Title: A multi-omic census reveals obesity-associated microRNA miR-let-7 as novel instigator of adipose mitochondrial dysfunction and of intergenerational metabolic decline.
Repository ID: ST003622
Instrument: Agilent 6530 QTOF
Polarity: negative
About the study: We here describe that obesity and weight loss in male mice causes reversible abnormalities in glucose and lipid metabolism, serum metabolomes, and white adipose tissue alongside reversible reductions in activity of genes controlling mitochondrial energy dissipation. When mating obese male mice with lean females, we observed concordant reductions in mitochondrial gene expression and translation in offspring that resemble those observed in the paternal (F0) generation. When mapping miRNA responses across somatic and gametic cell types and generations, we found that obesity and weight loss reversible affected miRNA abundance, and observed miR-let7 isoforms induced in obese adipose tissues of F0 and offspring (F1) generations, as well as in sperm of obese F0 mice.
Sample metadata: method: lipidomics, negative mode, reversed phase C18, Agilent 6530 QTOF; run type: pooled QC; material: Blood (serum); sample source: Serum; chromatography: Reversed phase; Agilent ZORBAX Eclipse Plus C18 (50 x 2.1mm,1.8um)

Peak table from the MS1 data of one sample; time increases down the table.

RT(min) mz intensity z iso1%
6.69 953.693 6.7e3 1 63
6.70 1035.696 3.1e3 1 61
6.70 848.645 3.2e3 - -
6.73 794.649 4.1e3 1 53
6.73 798.647 3.2e3 1 54
6.73 854.672 3.1e3 1 63
6.75 826.676 7.6e3 1 62
6.78 830.668 4.0e3 1 50
6.78 670.596 2.6e3 1 43
6.81 395.389 4.3e3 - -
6.83 730.574 4.2e3 1 54
6.84 874.659 2.9e3 1 56
6.88 239.095 2.9e3 - -
6.93 579.393 2.7e3 - -
6.97 782.651 6.5e4 1 51
6.97 896.644 2.0e4 1 55
6.98 842.672 5.2e4 1 54
6.98 818.627 1.8e4 1 56
6.98 859.688 5.3e3 1 60
6.98 873.687 4.8e3 1 54
6.98 828.657 3.3e3 1 57
6.98 902.693 3.3e3 - -
6.98 864.653 3.2e3 1 58
6.99 924.674 1.5e4 1 58
6.99 942.641 4.1e3 1 68
7.00 814.677 3.0e3 1 58
7.02 239.097 2.4e3 - -
7.03 845.652 1.2e4 - -
7.04 844.662 1.4e4 - -
7.04 898.689 4.4e3 - -
7.05 868.687 2.7e4 1 56
7.05 950.691 7.2e3 1 66
7.05 928.705 2.3e3 1 68
7.05 808.666 3.5e4 1 56
7.05 922.659 1.1e4 - -
7.06 846.648 8.0e3 1 41
7.06 899.699 2.6e3 - -
7.06 923.663 6.0e3 - -
7.07 870.693 4.9e3 - -
7.07 968.649 2.9e3 - -
